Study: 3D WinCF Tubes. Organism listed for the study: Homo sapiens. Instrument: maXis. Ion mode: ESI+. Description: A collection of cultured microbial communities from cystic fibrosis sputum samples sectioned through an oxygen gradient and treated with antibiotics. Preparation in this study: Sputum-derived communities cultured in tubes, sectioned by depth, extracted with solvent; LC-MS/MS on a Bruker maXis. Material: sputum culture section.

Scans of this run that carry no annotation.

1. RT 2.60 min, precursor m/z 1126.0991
- vs [> 50 %]: 205.0952
- s [20–50 %]: 188.0695; 922.0107; 206.1004
- m [5–20 %]: 265.0331; 227.0758; 769.4891; 1008.8325; 389.7687; 910.4427; 640.8577; 745.5681; 1014.5926; 539.5186; 922.9976; 228.1045; 810.0637; 1032.0670; 676.1849; 932.8131; 206.1374; 834.0290; 552.1833; 555.2144; 919.1786; 762.4069; 980.2719; 1053.4680

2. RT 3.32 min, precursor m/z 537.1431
- vs [> 50 %]: 223.0259; 241.0367; 205.0172
- s [20–50 %]: 371.0815
- m [5–20 %]: 372.0806; 206.0253; 224.0321; 389.0889; 264.0453; 242.0428; 155.1174; 136.0776; 426.2549; 203.0327; 424.1685; 195.0320; 257.0906; 260.0505; 263.1531; 69.0538; 217.1432; 249.1244; 279.0883; 288.1234; 457.3191; 159.0062; 259.1185; 112.0468

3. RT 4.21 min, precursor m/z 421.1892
- vs [> 50 %]: 207.0304; 189.0221; 225.0438
- m [5–20 %]: 175.0875; 305.1268; 105.0698; 188.9614; 209.0696; 180.9917; 149.0235; 147.9795; 222.1218; 145.0296; 145.0129; 208.0304; 316.2051; 177.1214; 198.1564; 326.0508; 309.0002; 121.0631; 167.0746; 324.1118; 262.9500; 306.2111; 331.2147; 390.7939; 190.0149

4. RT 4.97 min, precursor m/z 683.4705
- vs [> 50 %]: 353.2297
- s [20–50 %]: 354.2302
- m [5–20 %]: 585.1210; 241.1448; 454.1198; 162.9965; 375.2166; 252.9734; 662.3321; 334.3372; 168.0732; 372.1863; 433.0580; 189.0873; 370.2024; 518.1542; 645.7038; 284.9874; 418.6640; 127.1327; 159.0890; 272.9656; 339.2255; 177.1004; 526.1440; 547.1881; 391.1598; 437.9323

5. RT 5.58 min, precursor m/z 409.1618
- vs [> 50 %]: 409.1603
- m [5–20 %]: 121.0632; 225.0468; 116.1062; 244.2136; 145.0488; 64.9184; 137.0580; 137.1301; 214.9665; 292.9042; 136.9626; 147.9674; 88.1104; 183.0326; 244.1390; 105.0688; 184.0722; 235.1171; 139.1065; 161.1339; 269.1625; 308.8292; 109.1016; 184.0992; 228.1378; 321.2018; 106.0698

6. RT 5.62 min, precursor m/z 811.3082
- vs [> 50 %]: 425.1378
- s [20–50 %]: 426.1375; 184.0705; 427.1533
- m [5–20 %]: 515.0363; 239.1577; 410.1667; 667.7963; 579.0250; 429.0338; 375.7688; 265.1951; 374.1675; 551.5001; 638.7665; 622.0220; 207.9997; 205.0544; 580.2263; 425.2157; 222.1041; 280.0090; 422.2424; 429.1244; 542.8208; 657.2409; 728.8642; 231.1319

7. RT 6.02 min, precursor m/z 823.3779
- vs [> 50 %]: 437.1943
- s [20–50 %]: 438.1947
- m [5–20 %]: 439.2020; 184.0715; 119.0901; 142.9711; 437.2520; 230.1178; 390.2207; 274.7617; 484.9130; 547.1323; 135.0755; 640.2499; 242.1862; 678.9801; 742.6736; 482.0806; 410.2825; 589.1285; 264.2800; 604.1170
- w [≤ 5 %]: 266.1252; 275.8007; 411.1933; 549.4084; 303.1268; 441.3000

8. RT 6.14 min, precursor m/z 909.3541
- vs [> 50 %]: 437.1930
- s [20–50 %]: 438.1968; 495.1518
- m [5–20 %]: 491.1356; 499.1676; 493.3412; 184.0736; 439.1952; 471.1735; 509.1485; 497.1523; 492.1444; 231.9822; 490.1339; 494.2420
- w [≤ 5 %]: 357.7298; 494.3481; 415.8299; 489.1289; 453.1673; 510.1492; 496.1517; 637.0456; 375.3030; 434.0888; 455.1626; 565.1756; 569.0669

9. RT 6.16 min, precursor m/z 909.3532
- vs [> 50 %]: 437.1934
- s [20–50 %]: 438.1976; 495.1517
- m [5–20 %]: 497.1436; 491.1388; 499.1669; 493.3432; 427.8411; 565.0907; 361.7793; 495.3741; 628.5572; 249.2597; 491.2900; 495.2723; 713.0929; 478.2346; 489.1818; 766.3820; 492.1187; 391.1757; 737.4285; 184.0670; 496.1575; 357.7224; 415.2059; 595.1462; 438.1239

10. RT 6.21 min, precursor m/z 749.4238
- vs [> 50 %]: 437.1931
- m [5–20 %]: 438.1953; 335.2242; 184.0694; 439.1992; 605.5495; 604.5367; 109.0995; 131.0670; 387.2720; 648.6312; 437.2372; 119.0830; 282.9940; 312.2655; 184.1072; 204.0849; 339.2911; 228.1287; 620.1791; 691.0184; 107.0844; 411.9551; 719.0549; 531.2308; 104.1041; 415.2136; 437.4828

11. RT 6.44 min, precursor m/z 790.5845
- vs [> 50 %]: 184.0737
- s [20–50 %]: 117.0886; 604.5371; 606.5550
- m [5–20 %]: 185.0768; 175.1311; 117.1078; 605.5421; 607.5614; 745.1619; 631.3578; 415.9147; 529.0341; 603.5379; 544.7587; 336.1788; 404.8170; 448.2043; 157.1243; 339.2803; 753.0945; 305.1895; 383.0171; 111.0915; 258.1212; 177.1400; 176.1308; 186.0761

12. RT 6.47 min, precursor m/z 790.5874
- vs [> 50 %]: 184.0718
- s [20–50 %]: 605.5512; 175.1329; 117.0899; 606.5518
- m [5–20 %]: 176.1387; 786.6061; 172.1071; 339.3024; 333.7559; 653.1504; 149.1280; 97.0616; 322.2966; 692.1847; 247.2475; 203.1801; 448.9159; 542.3264; 788.5860; 543.3261; 128.0308; 350.2794; 463.2175; 617.4401; 130.0994; 355.2938; 185.0706

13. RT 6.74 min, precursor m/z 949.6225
- vs [> 50 %]: 496.3401
- s [20–50 %]: 184.0715; 497.3396
- m [5–20 %]: 518.3184; 478.3218; 459.2386; 519.3237; 104.1030; 498.3497; 536.3336; 496.4239; 204.0879; 327.1431; 167.0259; 459.2855; 56.0292; 460.2531; 353.1986; 228.1709; 258.1117; 776.5959; 497.4089; 479.3304; 551.2456; 789.3167; 883.0208; 437.2089; 591.0551

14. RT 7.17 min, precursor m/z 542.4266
- vs [> 50 %]: 242.2827
- s [20–50 %]: 243.2883
- m [5–20 %]: 113.1289; 184.0722; 326.2700; 354.3202; 129.0495; 169.0591; 378.1773; 87.0426; 155.1769; 195.0988; 481.3083; 212.1429; 305.2103; 485.3551; 157.8903; 232.0668; 324.2015; 359.1899; 362.3653; 353.2621; 455.1201; 344.3299; 361.2650; 136.0058; 395.1643; 133.1096

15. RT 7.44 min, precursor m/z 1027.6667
- vs [> 50 %]: 546.3543
- s [20–50 %]: 547.3572; 104.1047
- m [5–20 %]: 524.3704; 699.2995; 184.0684; 552.7960; 473.0318; 546.4255; 740.5457; 782.5621; 515.9661; 529.3404; 202.1132; 575.2239; 1011.4996; 366.1515; 525.3681; 525.9295; 127.1191; 487.2701; 341.3007; 531.5150; 639.2892; 787.5860; 546.1792; 839.6652; 140.0742

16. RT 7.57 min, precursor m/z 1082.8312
- vs [> 50 %]: 782.5668; 783.5696
- m [5–20 %]: 780.5538; 781.5445; 784.5749; 723.5027; 757.5505; 781.6190; 785.5695; 785.5880; 785.6115; 532.3908
- w [≤ 5 %]: 725.5386; 783.6822; 715.8765; 991.4515; 707.8309; 781.4227; 599.4793; 731.2761; 573.2995; 647.8876; 708.7885; 727.4431; 779.5179; 782.6985; 926.3292; 323.2501

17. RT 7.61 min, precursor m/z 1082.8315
- vs [> 50 %]: 782.5651; 783.5687
- m [5–20 %]: 780.5566; 784.5734; 781.6077; 724.4944; 146.9801; 723.4894; 781.5394; 855.4412
- w [≤ 5 %]: 759.6824; 783.8092; 604.5861; 572.3575; 481.1426; 780.0620; 476.7965; 780.7562; 596.5239; 601.5058; 780.6562; 475.3175; 723.0588; 785.4066; 792.4360; 1079.4027; 323.2457; 787.5473

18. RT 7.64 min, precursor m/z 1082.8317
- vs [> 50 %]: 782.5658; 783.5681
- s [20–50 %]: 784.5721
- m [5–20 %]: 723.5028; 724.4969; 781.5591; 781.6155; 146.9776; 757.5768; 787.3806; 474.1997; 782.3394; 355.3159; 576.5641; 582.9107; 783.7745; 787.4630; 756.5540; 781.4278; 780.5458; 783.4552; 237.0810; 524.9769; 625.2338; 651.4744; 773.5737; 851.6133; 690.2922

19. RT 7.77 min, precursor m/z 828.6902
- vs [> 50 %]: 184.0725
- m [5–20 %]: 264.2714; 630.6215; 687.6162; 632.6300; 648.6275; 551.5063; 649.6298; 204.0837; 65.0515; 366.1328; 506.3624; 428.2441; 794.5363; 689.6398; 125.0024; 573.4950; 126.0546; 144.0595; 247.0832; 810.6846; 297.2375; 169.7966; 163.0575; 186.8471; 650.4203; 98.9865; 292.1904

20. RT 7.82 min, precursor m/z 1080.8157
- vs [> 50 %]: 782.5638; 783.5647
- s [20–50 %]: 784.5729
- m [5–20 %]: 721.4634; 780.5480; 757.5500; 723.4940; 343.2250; 722.4171; 724.4944; 781.6049; 68.9877; 146.9799; 86.0956; 721.3970; 394.3189; 797.1375; 281.9550; 175.1270; 721.5785; 782.6954; 359.1973; 699.4203; 784.3870; 899.6193; 599.4985; 952.4105; 780.6724

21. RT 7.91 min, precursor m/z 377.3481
- vs [> 50 %]: 182.0868; 195.0895; 359.3452; 360.3481; 149.0988; 192.1528
- s [20–50 %]: 174.0266; 360.3813; 196.0963; 332.2177; 159.1215; 250.8972; 150.1078; 264.2637; 81.8749; 97.0067; 361.3518; 126.1260; 354.1779; 86.0938; 137.1091; 207.0147; 334.1844; 181.8056; 355.2262; 264.2863; 343.2131; 338.1132

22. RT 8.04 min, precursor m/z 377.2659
- vs [> 50 %]: 182.0801; 183.0883; 149.1027; 185.1337; 261.0744; 141.8704; 89.0553
- s [20–50 %]: 242.1863; 177.0264; 222.2613; 351.2922; 179.0448; 104.1184; 196.0941; 230.1329; 263.0599; 237.1180; 375.2067; 150.0203; 154.0646; 131.0831; 169.9339; 312.2939; 199.0531; 195.1155; 314.2783; 287.9555; 360.3438

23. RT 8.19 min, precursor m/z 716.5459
- vs [> 50 %]: 184.0741; 577.5172
- s [20–50 %]: 575.5040; 177.1103
- m [5–20 %]: 578.5154; 576.5089; 239.2298; 133.0856; 183.9187; 125.0012; 574.4950; 265.2500; 164.0083; 505.3074; 128.0376; 178.1576; 135.0940; 125.0950; 219.9352; 141.8491; 343.3239; 716.5529; 575.3438; 164.9005; 149.0335; 338.2708; 552.4368; 89.0554

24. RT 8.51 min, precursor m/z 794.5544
- vs [> 50 %]: 184.0727
- s [20–50 %]: 535.4337; 606.5538; 617.5103
- m [5–20 %]: 605.5413; 495.4054; 536.4337; 185.0769; 607.5542; 735.5287; 613.4783; 140.0624; 195.0011; 371.2739; 341.3006; 676.4468; 267.2677; 658.4562; 277.2101; 655.5712; 659.4476; 637.5413; 587.5417; 635.5189; 379.2913; 183.1348; 652.4644; 618.5092

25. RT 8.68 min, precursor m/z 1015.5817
- vs [> 50 %]: 659.2864; 660.2877
- s [20–50 %]: 379.2817; 376.3199; 380.2768; 661.2835
- m [5–20 %]: 378.3167; 377.3701; 379.2157; 384.2087; 364.3586; 377.3121; 374.2371; 377.0303; 378.0693; 727.2720; 261.1354; 616.4726; 700.2918; 637.2709; 87.0427; 175.1351; 637.3135; 379.3498; 382.2961; 375.3416; 638.3140; 381.3012

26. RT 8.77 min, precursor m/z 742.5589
- vs [> 50 %]: 184.0724
- s [20–50 %]: 603.5338; 605.5529
- m [5–20 %]: 604.5371; 599.4926; 600.5087; 684.4872; 601.5235; 340.3140; 239.2319; 337.2740; 605.4759; 293.2176; 556.9266; 91.0588; 185.0782; 306.2867; 70.0669; 108.0846; 543.5212; 166.0615; 666.6317; 168.0811; 602.5263; 145.9986; 191.0909; 500.1551
- w [≤ 5 %]: 164.1585

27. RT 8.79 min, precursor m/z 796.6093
- vs [> 50 %]: 184.0717
- m [5–20 %]: 735.5291; 185.0759; 657.5853; 655.5562; 737.4717; 796.6107; 146.9817; 741.4404; 607.5609; 195.0008; 794.5978; 52.0793; 740.4636; 738.4874; 737.5340; 600.6347; 96.0071; 782.5678; 138.9006; 163.1492; 165.1638; 523.4583; 626.5734; 109.0956; 762.6291; 337.2775; 562.5049

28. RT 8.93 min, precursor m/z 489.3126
- vs [> 50 %]: 489.3089
- m [5–20 %]: 363.1669; 307.1085; 184.0741; 83.0465; 119.0875; 351.2177; 154.1288; 201.0503; 334.3409; 455.3534; 428.1905; 429.2689; 460.4237; 307.2071; 201.0803; 193.0965; 185.1337; 245.1527; 184.1343; 388.3147; 366.2050
- w [≤ 5 %]: 369.3309; 67.0874; 113.0951; 230.1148; 122.9582; 184.0291

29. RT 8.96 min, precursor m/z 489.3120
- vs [> 50 %]: 489.3123
- m [5–20 %]: 184.0724; 428.3264; 93.0711; 95.9427; 121.0152; 140.0672; 419.2239; 189.1585; 103.0543; 347.2689; 363.1692; 324.9180; 95.0820; 327.2836; 144.0619; 188.1401; 331.2912; 485.6796; 307.0086; 343.3276
- w [≤ 5 %]: 290.9888; 470.2651; 486.3808; 350.3057; 437.4543; 460.4282; 325.1294

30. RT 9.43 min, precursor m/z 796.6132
- vs [> 50 %]: 184.0728
- m [5–20 %]: 794.6015; 195.0083; 185.0718; 735.5280; 796.6176; 652.5190; 264.2697; 631.5084; 159.0891; 605.5771; 175.1325; 607.5746; 605.5303; 653.5532; 83.0809
- w [≤ 5 %]: 221.1190; 777.6137; 615.4830; 735.7076; 655.5527; 739.5787; 760.6038; 162.9535; 176.0782; 261.2159; 249.9632; 366.1481

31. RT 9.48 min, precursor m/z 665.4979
- vs [> 50 %]: 665.4948
- m [5–20 %]: 523.4805; 409.2571; 663.4809; 311.2925; 522.4962; 521.5040; 430.2707; 205.1231; 398.1539; 381.1525; 397.3412; 324.1375; 331.2189; 429.3475; 439.2012; 551.3094; 249.1499; 313.2726; 198.1176; 523.3942; 662.4784; 179.1035; 277.2158; 293.2142; 505.4179; 663.6264; 430.4398

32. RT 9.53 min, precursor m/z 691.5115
- vs [> 50 %]: 184.0728
- s [20–50 %]: 691.5077; 689.4930; 550.5117; 551.5052
- m [5–20 %]: 353.2303; 536.4999; 409.2634; 688.4861; 185.1041; 257.2090; 407.2608; 107.0784; 280.2956; 430.3283; 324.1768; 327.2261; 133.0593; 377.2698; 646.4673; 197.0697; 550.3131; 620.4525; 284.2566; 313.2719; 343.2946; 519.5130; 673.5425

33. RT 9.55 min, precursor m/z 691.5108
- vs [> 50 %]: 691.5123
- s [20–50 %]: 184.0729; 689.5010
- m [5–20 %]: 340.2920; 550.5262; 688.4976; 551.5131; 89.0554; 553.5035; 256.2693; 339.2880; 109.1017; 164.0720; 687.5100; 95.0821; 122.1067; 168.1043; 269.1723; 197.0502; 351.2066; 86.0920; 147.0778; 249.1279; 285.2964; 287.9990; 337.1311; 681.8481; 544.3788

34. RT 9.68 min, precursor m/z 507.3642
- vs [> 50 %]: 507.3631
- m [5–20 %]: 196.1024; 174.1455; 143.1042; 136.1055; 239.2378; 386.1826; 115.0739; 89.0590; 114.0250; 137.0906; 132.1014; 173.1257; 426.2100; 111.1208; 460.2786; 171.0681; 497.7169; 195.1017; 431.2314; 140.9626; 393.2264; 119.0983; 402.3690; 491.1002; 75.0565; 130.9306; 313.2747

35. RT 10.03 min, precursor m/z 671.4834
- vs [> 50 %]: 671.4847
- m [5–20 %]: 339.2925; 669.4766; 333.2032; 615.4958; 97.0998; 340.2845; 318.2097; 119.0837; 161.0863; 177.0901; 334.0179; 334.2090; 138.0724; 91.0551; 137.1281; 353.2552; 369.3468; 138.0561; 264.2649; 463.2439; 233.0768; 169.1240; 214.1080; 135.1134; 175.1090; 277.2148; 74.8862

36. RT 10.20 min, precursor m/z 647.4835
- vs [> 50 %]: 647.4831; 264.2675
- s [20–50 %]: 645.4749; 282.2820; 184.0740
- m [5–20 %]: 81.0658; 283.3290; 314.2645; 156.1369; 292.2925; 615.6244; 644.4773; 252.2691; 391.2703; 239.1782; 145.0974; 261.2224; 645.6943; 125.0946; 263.1762; 121.1005; 508.7945; 149.0699; 185.0711; 133.0868; 197.1228; 342.3119; 586.1848

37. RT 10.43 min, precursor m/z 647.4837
- vs [> 50 %]: 647.4831
- s [20–50 %]: 264.2692; 645.4733; 335.2189
- m [5–20 %]: 537.3807; 645.5458; 644.5728; 337.2323; 519.3640; 265.2686; 447.3664; 93.0650; 475.3426; 214.0723; 239.2404; 517.3434; 547.5729; 345.2927; 282.2767; 252.2683; 537.4241; 184.0704; 235.2051; 282.1382; 391.2343; 507.3322; 615.8937; 217.1487

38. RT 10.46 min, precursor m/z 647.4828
- vs [> 50 %]: 647.4836
- s [20–50 %]: 645.4697; 264.2658; 335.2157; 262.2551
- m [5–20 %]: 313.2674; 333.2004; 227.1295; 632.6527; 644.5938; 293.2947; 102.0654; 337.2174; 206.7597; 635.9747; 115.0834; 146.1038; 94.0764; 320.3038; 348.2574; 385.1821; 611.4268; 188.7998; 260.2134; 247.1698; 279.0977; 241.1317; 259.1435

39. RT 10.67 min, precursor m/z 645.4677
- vs [> 50 %]: 645.4742
- s [20–50 %]: 262.2507; 264.2658; 313.2794; 391.2417; 119.0811; 389.2221; 587.5618; 152.1167; 123.1148; 600.7118; 115.0698; 351.2467; 95.0821; 183.1000; 252.2722; 467.3641; 127.1462; 161.1315; 496.4144; 533.3871; 502.3224; 505.3789; 610.4906; 205.1116; 313.2292; 589.4811; 233.2283

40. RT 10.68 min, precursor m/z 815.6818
- vs [> 50 %]: 184.0727
- s [20–50 %]: 264.2681; 200.1175; 185.0750; 617.6100
- m [5–20 %]: 634.6191; 87.0420; 635.6149; 616.6061; 282.2757; 796.6603; 265.2692; 207.9942; 162.8723; 359.2083; 812.6187; 104.1083; 149.1305; 250.2524; 252.2635; 618.6288; 797.6733; 812.5314; 162.1779; 577.5281; 615.4958; 311.1359; 157.1270

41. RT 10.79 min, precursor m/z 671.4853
- vs [> 50 %]: 671.4857
- s [20–50 %]: 389.2171
- m [5–20 %]: 391.2409; 277.2211; 95.0842; 116.0830; 669.4709; 371.2329; 351.2678; 339.2848; 101.0643; 633.4976; 227.1277; 534.4032; 605.4825; 87.0410; 341.2991; 596.1371; 340.3329; 292.2250; 297.1765; 461.2527; 584.5745; 615.4791; 667.6804; 319.2285; 352.2624; 369.2707

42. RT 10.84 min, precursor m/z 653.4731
- vs [> 50 %]: 264.2694; 653.4736
- s [20–50 %]: 265.2733; 282.2744; 638.6058; 227.1366; 341.3060; 92.0232; 337.2642; 59.0266; 245.1750; 322.1795; 169.0284; 452.4025; 366.2285; 169.8772; 245.1376; 131.0719; 244.9945; 281.2885; 460.4715; 616.6809
- m [5–20 %]: 317.2000; 606.5587; 649.4990; 202.1618; 250.2559; 339.2664

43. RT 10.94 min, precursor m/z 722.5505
- vs [> 50 %]: 722.5516
- s [20–50 %]: 184.0739
- m [5–20 %]: 542.4910; 605.5590; 133.0834; 579.5221; 719.5715; 441.2325; 720.6547; 685.4241; 155.0058; 160.1285; 120.9672; 213.1195; 666.4818; 389.2861; 511.4287; 126.0053; 87.0407; 244.1667; 589.4769; 681.5766; 99.0832; 225.1419; 335.2314; 567.3245; 578.5328; 240.2347

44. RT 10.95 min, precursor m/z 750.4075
- vs [> 50 %]: 709.3793; 711.3729; 710.3857
- s [20–50 %]: 184.0710; 361.2645
- m [5–20 %]: 145.9959; 710.7312; 122.9756; 320.3826; 148.0858; 164.0105; 239.2252; 712.4150; 487.1736; 185.1496; 101.0659; 140.1117; 748.4780; 377.2612; 695.3671; 102.8685; 193.1929; 87.0351; 185.0712; 271.2306; 612.4457; 613.5333; 713.3768

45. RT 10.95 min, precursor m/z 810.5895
- vs [> 50 %]: 184.0706
- s [20–50 %]: 808.5777; 625.5140; 146.9783; 810.5870; 207.9947; 264.2643
- m [5–20 %]: 203.1253; 86.0974; 642.5070; 807.5626; 616.6080; 97.1046; 252.2632; 641.4980; 193.1238; 87.0467; 510.3503; 604.6096; 605.5482; 274.1389; 656.4966; 577.4089; 634.6146; 163.1461; 115.0695; 239.1514; 604.5346

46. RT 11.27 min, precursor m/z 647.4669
- vs [> 50 %]: 264.2658; 647.4722
- s [20–50 %]: 265.2714; 588.5331; 282.2780; 479.2793
- m [5–20 %]: 337.2752; 347.1774; 507.3926; 158.9715; 252.2662; 189.1232; 493.4565; 600.6152; 591.4624; 177.1113; 441.3008; 95.9721; 507.4239; 644.5842; 153.1287; 338.2639; 312.2910; 384.2867; 179.1381; 281.2649; 433.2244; 644.4631

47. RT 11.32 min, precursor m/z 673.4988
- vs [> 50 %]: 673.5018; 203.1293; 495.4022
- s [20–50 %]: 615.5048; 117.0847; 670.5714; 256.0021; 49.9692; 169.8329; 342.3229; 282.2826; 311.2902; 525.7114; 199.1233; 335.2140; 485.3512; 187.1466; 333.2007; 503.3656; 87.0387; 336.2229; 392.2420; 604.5084; 277.1461; 635.5411; 340.3397; 652.1404; 169.1911

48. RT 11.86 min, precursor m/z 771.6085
- vs [> 50 %]: 184.0727; 771.6049
- s [20–50 %]: 631.5534
- m [5–20 %]: 627.5328; 146.9826; 629.5680; 185.0731; 150.1372; 164.0158; 120.9626; 155.1398; 147.1152; 769.5748; 124.9967; 148.1126; 342.3263; 529.4459; 133.1004; 451.3114; 341.3018; 487.3499; 616.5168; 629.3218; 195.1182; 222.1354; 458.3744; 725.5130; 769.6728

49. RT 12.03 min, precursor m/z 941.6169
- vs [> 50 %]: 941.6188
- s [20–50 %]: 314.2759; 578.5172
- m [5–20 %]: 137.1047; 251.2031; 163.0602; 605.5305; 933.6595; 161.1115; 880.7844; 778.5591; 808.5671; 157.1221; 424.3289; 287.1631; 775.5502; 203.1265; 294.1715; 339.2885; 313.2733; 340.3141; 937.6910; 626.5927; 659.3281; 881.7286; 938.8783; 939.7623; 938.6165

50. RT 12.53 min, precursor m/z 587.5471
- vs [> 50 %]: 587.5500
- s [20–50 %]: 81.0674
- m [5–20 %]: 585.5518; 585.4381; 182.9708; 219.0044; 119.0051; 356.8766; 173.0943; 334.2462; 232.8973; 314.2218; 551.4742; 238.0953; 513.4001; 585.6161; 465.0117; 475.3217; 582.2393; 323.2715; 584.5707; 584.6104; 382.8459; 391.0299; 546.5928; 226.9471; 567.5690; 524.4536

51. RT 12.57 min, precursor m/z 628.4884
- vs [> 50 %]: 560.5015
- s [20–50 %]: 561.5036
- m [5–20 %]: 355.2817; 313.2738; 562.5048; 468.3922; 337.2722; 575.4932; 267.2657; 270.2378; 418.2631; 116.0896; 217.9036; 220.1660; 314.2795; 156.0703; 256.1270; 274.7925; 137.0958; 299.0647; 348.3341; 245.2191; 560.2548; 254.1013; 263.2383; 561.5507; 119.0880; 229.1337
